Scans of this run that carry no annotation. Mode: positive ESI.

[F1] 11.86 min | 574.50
133.085;100
561.278;98
561.371;73
560.351;67
554.246;66
555.235;66
553.261;66
559.464;62
562.306;60
556.322;60
221.138;57
551.262;54
563.286;52
561.487;52
572.268;51
454.290;51
197.076;50
553.357;50
89.058;49
568.319;49
569.280;48
551.192;44
470.264;40
552.312;40
557.322;40
177.111;39
564.352;38
565.289;36

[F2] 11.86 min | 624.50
605.332;100
610.182;68
414.301;45
355.070;41
606.337;40
603.315;39
611.179;36
357.182;34
612.180;33
609.326;30
613.198;17
415.305;16
607.334;16
615.437;16
303.174;15
617.470;13
619.492;13
221.086;12
608.326;12
613.433;12
601.289;12
484.254;12
619.284;12
620.291;11
606.211;11
356.067;11
281.053;11
607.257;11
180.104;10
357.068;10
609.427;10
622.305;9
345.123;9
585.335;9
604.313;8
358.188;8

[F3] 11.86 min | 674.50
629.210;100
657.236;100
653.296;87
666.243;81
529.212;74
511.199;71
461.153;70
671.284;67
547.215;62
668.273;61
333.138;60
429.089;60
661.245;59
654.269;59
654.355;59
666.347;58
651.293;58
662.274;56
669.306;54
668.366;54
655.222;49
530.207;48
669.209;48
535.249;45
315.093;45
445.145;44
464.284;44
652.329;43
355.065;40
665.262;40
342.015;40
650.231;37
443.141;36

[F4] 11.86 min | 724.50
721.209;100
515.107;35
722.216;23
711.356;23
713.372;19
710.344;16
709.253;16
706.227;16
517.117;15
705.231;15
311.017;15
687.217;15
499.126;14
717.352;14
708.440;12
713.309;12
699.777;11
516.119;11
717.398;9
701.410;9
385.147;9
718.420;9
715.304;9
719.232;8
708.288;8
701.192;8
698.781;8

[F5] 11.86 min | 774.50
757.396;100
755.383;86
754.400;73
759.407;56
759.231;56
758.409;50
756.383;44
762.219;43
758.561;37
753.377;36
766.372;35
758.209;35
772.437;34
629.265;30
769.317;30
760.211;30
763.374;28
765.457;27
751.189;25
771.396;23
761.441;23
751.512;23
769.482;22
759.495;22
757.448;21
770.346;20
764.313;20
771.323;20
756.299;20
757.938;20
755.649;20
763.210;19
761.250;19
762.401;19

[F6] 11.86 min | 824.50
801.421;100
802.431;50
803.454;21
274.093;20
804.429;17
808.837;16
809.942;15
813.324;15
815.338;15
810.068;15
804.290;15
807.339;14
818.426;14
805.424;13
810.551;13
821.278;13

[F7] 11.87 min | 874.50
868.535;100
274.089;100
869.544;62
853.189;46
292.101;34
855.341;31
870.794;30
850.521;29
859.784;28
870.288;28
856.515;27
871.557;27
870.540;27
861.497;26
863.379;23
868.332;23
859.293;23
857.542;20
871.329;20
863.099;20
854.962;18
866.847;18
858.805;18
857.951;18
856.587;18
853.939;18
834.939;18
204.086;18

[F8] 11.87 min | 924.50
912.568;100
913.574;50
274.090;47
919.510;39
918.542;38
914.567;36
914.860;36
921.991;34
917.533;33
905.457;32
905.340;31
915.904;30
901.452;29
919.648;29
920.089;29
903.501;28
919.931;28
910.472;28
903.396;27
903.900;27
921.448;27
904.846;26

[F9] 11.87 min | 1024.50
1015.032;100
1015.809;96
274.097;86
1000.640;84
1007.627;82
1000.331;73
1007.982;71
1003.823;68
1002.073;68
1017.782;64
1015.391;64
1012.072;64
1009.633;62
1021.531;62
1009.498;61
1001.550;61
1002.980;59
1010.537;59
1007.079;59
292.100;59
1011.646;57
1017.187;57
366.140;56
1020.577;55
1013.836;55
1004.216;54
1013.123;53
1005.868;53

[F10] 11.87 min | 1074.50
274.091;100
292.102;62
204.085;32
1072.733;25
1052.398;24
1065.313;23
1052.294;22
1052.058;22
1072.925;21
1053.504;21
1072.588;21
1063.216;21
1056.508;20
1052.510;20
1056.615;20
1058.546;19
1051.946;18
1057.829;17
1057.062;16
1060.294;16
1052.177;16
366.140;16
1057.264;15
1056.848;15
1059.009;15

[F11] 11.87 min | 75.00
59.048;100
61.038;11
53.003;11
60.051;9
72.078;6
70.065;6
53.037;5
56.966;4
69.046;4
56.048;4
60.080;3
55.052;3
51.023;3

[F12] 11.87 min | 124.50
118.086;100
58.065;49
59.049;31
65.038;23
59.072;22
77.038;17
122.095;14
73.063;14
108.078;13
121.029;13
58.030;11
70.067;11
81.069;10
100.072;10
121.081;10
79.051;7
106.069;7
72.081;7
93.056;6
91.058;6
61.028;5
114.092;5
78.041;5
57.068;4
119.085;4
93.072;4
114.961;4
110.074;4
107.077;4
105.070;4
103.056;4
94.040;4
93.038;4
92.056;4
86.057;4
71.051;3

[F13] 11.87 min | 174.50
114.961;100
142.994;85
149.024;54
163.040;31
135.045;29
171.025;27
135.102;25
133.069;24
84.962;24
73.065;24
112.896;23
162.115;22
96.951;20
81.070;19
59.049;18
121.034;18
105.069;18
165.077;17
107.084;17
91.057;16
167.107;16
70.062;15
93.069;15
171.149;15
83.086;13
141.958;13
119.049;13
109.102;13
170.094;13
79.056;12
84.080;12
144.076;11
118.067;11
67.056;11
150.029;10
55.055;10

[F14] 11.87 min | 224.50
149.022;100
205.158;63
159.067;38
220.181;24
93.070;21
163.111;20
217.110;19
167.068;18
203.067;18
145.101;18
206.164;18
140.999;17
150.034;17
69.068;17
173.080;16
194.101;16
219.172;16
73.063;15
205.125;15
165.056;15
133.101;15
121.063;15
158.027;14
199.144;14
193.121;14
203.145;14
214.091;14
209.157;14
137.103;13
123.119;13
155.107;13
149.100;13
215.101;13
177.051;13
129.069;13
219.078;13

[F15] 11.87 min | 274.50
149.024;100
150.027;13
195.101;12
205.090;6
270.278;4
121.028;3
201.044;3
57.071;2
206.090;2

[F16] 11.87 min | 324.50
215.117;100
315.132;98
302.233;54
255.109;52
297.123;50
283.105;41
301.146;39
227.116;37
287.139;35
241.096;33
299.134;28
269.127;26
303.234;24
300.145;24
314.233;23
187.121;22
316.134;22
270.113;19
85.027;19
317.144;19
319.132;18
317.111;17
112.892;17
321.129;17
216.119;14
197.923;14
210.087;14
257.129;14
131.083;14
285.122;13
213.101;13
271.119;12
253.136;12
267.168;12
283.173;12
228.123;12

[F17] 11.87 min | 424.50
414.298;100
415.299;31
409.192;26
401.172;20
339.269;17
185.118;15
416.307;13
404.203;12
411.212;12
413.181;12
410.263;11
308.153;11
341.021;8
112.896;8
413.235;8
321.260;8
223.071;8
133.090;8
237.185;8
207.037;8
410.183;8
405.179;8
403.175;8
295.099;8
414.225;7
419.224;7
340.278;7
296.099;7
417.208;6
417.277;6
297.089;6
402.253;6
201.163;6
121.099;6
177.118;5

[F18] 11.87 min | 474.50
341.020;100
445.121;80
429.088;78
446.119;52
221.083;51
464.224;41
470.267;39
359.160;36
147.065;35
369.127;34
465.298;34
207.033;34
430.087;31
295.107;30
342.022;29
277.175;28
465.205;27
281.053;27
296.103;26
462.154;25
469.177;25
467.189;23
454.286;22
461.186;22
453.213;21
447.105;21
414.301;20
468.191;20
432.081;20
457.176;19
371.124;18
446.279;18
343.021;17
466.311;16
454.224;16
458.266;16

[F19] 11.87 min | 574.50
561.275;100
555.257;88
470.266;83
177.114;72
570.293;69
554.272;68
569.296;65
572.278;56
222.090;55
565.330;55
560.365;52
553.241;51
560.220;50
551.191;50
567.270;45
556.273;44
555.344;42
133.085;41
197.079;40
557.112;40
563.268;38
561.485;38
551.255;38
563.210;36
559.457;36
353.236;35
569.213;34

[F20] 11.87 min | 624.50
605.325;100
610.181;94
355.067;58
612.177;54
414.297;51
611.189;43
606.334;43
357.180;40
603.316;31
609.319;30
615.442;22
613.179;19
607.317;18
607.246;17
415.300;16
619.481;16
221.081;16
303.169;16
619.285;15
604.327;15
356.075;15
608.391;13
345.118;13
616.428;12
617.466;12
614.286;12
609.223;10
602.327;10
611.329;10
616.354;9
484.244;9

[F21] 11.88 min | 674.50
665.255;100
629.224;79
657.240;65
333.139;63
669.342;60
667.326;58
654.345;52
647.246;47
663.297;45
529.204;44
655.275;41
429.093;40
547.213;40
672.370;40
461.153;39
658.367;38
660.358;34
672.262;32
666.255;32
666.346;32
315.104;30
479.171;28
511.209;28
431.090;26
587.213;25
657.335;25
317.111;25
663.409;24
651.339;24
471.154;24
670.367;23
648.238;23
355.070;23
465.288;22
665.829;22
656.331;22

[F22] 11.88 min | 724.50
721.213;100
515.109;40
722.216;28
709.237;24
700.256;19
713.374;19
517.125;17
705.232;15
719.237;15
311.022;14
711.358;14
714.393;14
706.239;13
707.257;12
712.374;12
717.435;11
718.769;11
702.359;11
701.347;11
499.125;10
717.322;10
708.335;10
516.111;9
710.270;9
685.278;9
720.419;9
518.126;9
245.068;9
585.197;9

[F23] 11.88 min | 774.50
755.394;100
757.399;95
754.387;71
756.396;66
758.219;54
759.223;51
759.388;51
770.328;49
758.406;46
751.259;37
760.221;36
771.361;31
764.408;31
769.432;30
753.248;30
772.267;28
760.402;25
752.432;24
772.390;24
751.533;23
760.613;21
754.934;21
112.899;21
281.051;21
765.316;19
751.425;19
765.447;18
767.428;18
751.189;18
752.837;18

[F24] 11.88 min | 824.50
801.422;100
810.065;38
810.332;37
803.413;37
820.073;30
810.196;29
815.099;28
808.677;27
807.522;26
815.440;25
802.404;25
809.937;25
801.315;25
822.288;23
817.409;23
820.808;20
343.206;20

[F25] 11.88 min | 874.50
868.546;100
274.088;72
861.464;35
869.563;33
860.521;30
869.512;30
857.532;29
870.810;27
859.543;26
852.235;26
852.051;26
869.211;25
857.340;25
292.100;24
872.817;24
870.541;24
868.177;24
855.001;23
869.449;22
866.442;22
872.369;22
854.325;22
204.087;21
133.086;20
867.547;20
870.033;20
856.405;20
858.562;20
860.250;20
850.848;20
870.655;19
865.169;19
853.503;19
850.708;18
871.057;18

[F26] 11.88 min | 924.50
912.562;100
913.575;59
920.343;38
917.531;33
274.087;33
904.187;31
906.263;31
918.156;28
903.566;28
906.470;28
919.930;28
919.782;28
919.396;23
907.247;22
915.769;21
903.711;21
916.579;21
901.576;21
898.766;21
895.323;19
903.446;19

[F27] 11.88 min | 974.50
954.087;100
274.093;88
953.944;86
953.659;80
959.955;80
954.233;74
953.805;71
956.594;61
959.669;61
959.804;56
960.095;50
954.519;48
954.374;48
965.808;44
292.102;42
971.226;37
960.239;37
954.665;32
958.603;28
965.955;28
965.526;26
954.802;26
971.541;25
971.672;25
956.085;24
953.478;23
960.383;23
959.526;23
965.055;22
965.379;22
957.608;22
951.159;21
968.799;20
972.369;20
966.779;20
956.739;20

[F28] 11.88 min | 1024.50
1009.603;100
1012.081;100
1013.429;95
1013.615;95
1001.785;95
1005.438;89
998.413;89
1016.148;87
1010.005;86
990.794;86
1011.432;76
1006.572;73
1020.427;71
1022.645;70
1010.625;68
1014.489;65
1007.215;65
1006.230;65
1009.439;65
1003.831;65
996.433;64
997.275;64
991.254;64
1015.922;63
1012.198;62
1017.643;59
1018.437;59
1000.625;59
1010.442;59
994.763;59
1021.175;57
1011.138;54
1014.182;54
1011.939;54
1001.977;54
1017.085;52

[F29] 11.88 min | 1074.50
274.092;100
292.102;61
204.086;32
1052.301;27
1052.063;24
1072.738;21
1056.602;20
1072.893;19
1057.176;18
1052.962;18
1056.843;18
1058.285;16
1068.775;16
1067.845;15
1056.287;15
1051.849;15
1054.281;15
657.237;15
1060.948;14
1057.292;14
1070.970;13

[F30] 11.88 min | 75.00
59.050;100
69.044;11
60.047;10
61.032;10
53.001;10
61.044;8
56.054;7
60.080;5
55.054;5
65.034;5
51.019;5
72.081;3
53.039;3
70.045;3

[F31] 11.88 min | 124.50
118.085;100
58.065;74
59.048;33
59.071;27
121.036;19
65.040;19
91.055;16
81.066;12
77.037;11
67.050;10
72.080;9
73.064;9
114.087;9
55.054;9
56.050;8
92.050;7
93.037;7
117.053;6
109.013;6
108.078;6
106.069;6
103.055;6
119.085;6
61.026;6
57.067;6
93.064;6
60.048;5
84.957;5
116.071;5
57.033;5
79.055;4
122.096;4
100.078;4
96.949;4
51.023;4
121.071;3

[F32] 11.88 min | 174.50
142.994;100
114.961;78
135.047;56
149.025;49
171.027;32
158.101;27
150.033;25
96.952;25
170.100;24
162.114;22
84.960;21
93.065;20
135.093;20
128.060;18
91.054;17
157.089;17
152.058;16
171.150;16
107.050;16
158.158;15
159.078;15
73.067;15
131.071;14
59.049;14
151.107;13
121.100;13
142.074;12
161.074;12
152.150;12
55.054;12
114.896;11
163.044;11
127.047;11
83.052;10
112.896;10
120.082;10

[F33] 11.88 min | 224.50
149.025;100
205.161;68
159.067;43
217.112;42
121.067;35
165.057;33
91.053;33
203.142;33
220.184;32
145.102;32
121.030;31
129.069;30
177.129;28
163.114;25
219.170;24
77.039;24
214.094;24
217.166;23
93.071;23
215.164;22
141.004;22
117.068;22
69.071;21
207.153;21
173.083;21
128.063;20
203.061;19
214.164;19
131.085;19
151.040;19
167.072;18
177.056;18
95.083;17
219.109;17
199.137;17
211.124;17

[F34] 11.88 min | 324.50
315.132;100
215.116;71
302.230;61
317.136;54
283.104;50
316.135;44
297.121;41
255.111;35
285.121;33
287.136;29
241.094;27
227.117;26
299.135;22
269.127;22
199.169;20
321.129;19
180.098;18
319.119;17
213.104;17
300.142;16
301.145;16
301.114;16
257.120;15
187.120;15
212.098;14
314.231;14
216.118;13
197.925;13
312.220;12
241.133;12
270.115;12
303.235;12
294.242;12
310.173;12
112.894;12
315.179;12

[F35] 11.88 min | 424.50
414.301;100
409.205;30
415.303;28
339.270;21
401.168;14
417.180;12
185.121;12
221.088;12
237.155;11
412.285;10
411.199;10
295.108;10
414.226;9
207.030;9
321.261;9
177.117;9
133.088;8
410.173;8
417.266;8
197.130;8
149.024;7
420.230;7
223.074;7
407.296;7
421.281;7
419.207;7
413.262;7
341.024;6
403.327;6
403.224;6
416.297;6
413.165;6
319.229;6
112.895;6
403.144;6
353.265;6

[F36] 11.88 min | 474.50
445.119;100
341.020;86
429.088;65
470.277;50
221.085;48
453.211;45
446.124;45
459.181;39
452.226;38
369.126;37
447.118;37
431.092;34
147.063;31
295.105;27
430.297;27
281.048;26
342.020;24
343.014;24
471.149;23
464.293;23
467.200;22
465.218;20
471.268;19
455.294;19
297.096;19
463.205;19
467.317;18
463.159;18
359.159;18
430.097;18
207.029;18
112.895;17
457.294;17
133.084;16
463.276;16
470.182;16

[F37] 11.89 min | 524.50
281.050;100
522.201;86
504.270;63
521.167;51
503.104;50
519.136;47
282.051;37
415.036;36
502.264;34
507.228;33
299.063;28
503.317;28
414.297;28
506.226;28
184.074;27
520.140;25
147.064;24
335.260;23
516.307;23
487.302;22
513.259;22
505.274;22
359.182;22
462.260;22
514.308;22
283.054;21
474.165;21
221.082;21
516.154;20
341.014;20
509.235;19
299.237;19

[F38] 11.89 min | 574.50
133.084;100
551.210;94
557.268;85
564.359;73
373.266;71
563.283;69
561.336;69
555.244;63
560.467;58
560.353;58
177.111;57
569.180;57
343.163;57
556.342;56
555.427;56
567.327;55
559.465;54
563.416;53
554.219;51
551.265;51
562.491;51
569.286;48
565.283;47
557.127;45
554.275;43
552.295;41
567.269;40
553.227;40
553.281;38
296.191;37

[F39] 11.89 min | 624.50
605.331;100
610.180;88
355.071;69
414.300;52
606.334;51
357.183;50
611.182;44
612.189;43
603.323;32
607.303;29
604.317;27
609.327;26
617.457;23
356.066;22
619.488;21
415.305;19
614.445;19
615.443;18
608.329;17
619.274;16
619.368;16
620.276;15
221.081;15
267.000;15
613.428;14
611.308;14
133.086;14
281.050;13
336.186;13
484.244;13
358.189;12
618.374;12
616.342;12
345.119;12
620.493;12
615.304;11

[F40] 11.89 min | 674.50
629.226;100
657.231;95
651.309;79
672.375;75
671.265;73
461.161;69
658.244;63
333.145;61
630.226;57
667.341;56
666.262;56
665.265;55
661.250;55
668.352;54
529.203;51
658.359;50
664.314;48
547.224;47
663.317;46
666.338;46
653.283;46
651.201;46
511.200;46
647.230;44
479.171;44
665.332;44
654.337;42
662.287;41
663.268;41
670.271;39
355.070;39
315.100;39
660.280;38
317.117;37
429.091;36
523.249;36

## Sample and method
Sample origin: Homo sapiens
Mass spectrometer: TripleTOF 5600+
Sample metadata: clinical group: NASH without carcinoma; material: serum; method: SWATH positive mode
Title: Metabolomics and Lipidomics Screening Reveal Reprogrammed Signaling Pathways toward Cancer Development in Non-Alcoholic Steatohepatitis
